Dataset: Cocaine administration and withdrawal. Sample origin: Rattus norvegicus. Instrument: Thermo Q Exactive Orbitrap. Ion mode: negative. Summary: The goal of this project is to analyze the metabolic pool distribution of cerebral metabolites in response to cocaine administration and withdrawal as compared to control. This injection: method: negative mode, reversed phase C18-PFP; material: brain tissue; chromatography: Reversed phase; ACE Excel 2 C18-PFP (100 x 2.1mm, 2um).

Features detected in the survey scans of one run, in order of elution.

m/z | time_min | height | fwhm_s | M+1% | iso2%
385.2 | 1.89 | 1.3e4 | 2 | - | -
551.3 | 1.89 | 1.2e4 | 3 | 50 | 22
367.3 | 1.89 | 1.1e4 | 2 | - | -
154.2 | 1.89 | 9.4e3 | 2 | - | -
170.2 | 1.89 | 9.2e3 | 2 | - | -
359.2 | 1.89 | 9.2e3 | 3 | - | -
560.2 | 1.89 | 8.8e3 | 2 | - | -
344.3 | 1.89 | 8.6e3 | 4 | - | -
250.2 | 1.89 | 7.5e3 | 3 | - | -
714.4 | 1.89 | 7.3e3 | 2 | - | -
664.3 | 1.89 | 6.5e3 | 3 | 65 | -
401.3 | 1.89 | 6.0e3 | 3 | - | -
187.1 | 1.90 | 2.9e4 | 2 | 12 | -
249.1 | 1.90 | 2.4e4 | 2 | - | -
756.9 | 1.90 | 9.0e3 | 3 | 41 | -
523.2 | 1.90 | 8.3e3 | 3 | - | -
521.3 | 1.90 | 8.1e3 | 3 | - | -
774.4 | 1.90 | 6.6e3 | 5 | 57 | -
386.3 | 1.90 | 6.4e3 | 2 | - | -
299.2 | 1.90 | 5.7e3 | 3 | - | -
311.0 | 1.91 | 2.2e4 | 1 | 22 | -
240.1 | 1.91 | 2.1e4 | 2 | - | -
745.7 | 1.91 | 2.1e4 | 3 | - | -
272.1 | 1.91 | 2.0e4 | 2 | - | -
379.2 | 1.91 | 1.4e4 | 2 | 20 | -
234.1 | 1.91 | 9.0e3 | 2 | - | -
548.5 | 1.91 | 8.0e3 | 3 | - | -
506.2 | 1.91 | 6.9e3 | 3 | - | -
360.2 | 1.91 | 6.8e3 | 4 | - | -
744.2 | 1.91 | 6.0e3 | 8 | - | -
743.5 | 1.91 | 5.8e3 | 4 | - | -
858.2 | 1.91 | 5.7e3 | 3 | - | -
736.0 | 1.92 | 8.8e3 | 2 | 44 | -
404.2 | 1.92 | 7.0e3 | 3 | - | -
329.1 | 1.92 | 6.9e3 | 3 | - | -
463.2 | 1.92 | 6.4e3 | 4 | 47 | -
646.9 | 1.92 | 6.0e3 | 2 | - | -
918.5 | 1.92 | 5.8e3 | 2 | 77 | -
859.0 | 1.92 | 5.7e3 | 3 | - | -
322.1 | 1.92 | 3.8e4 | 1 | 22 | -
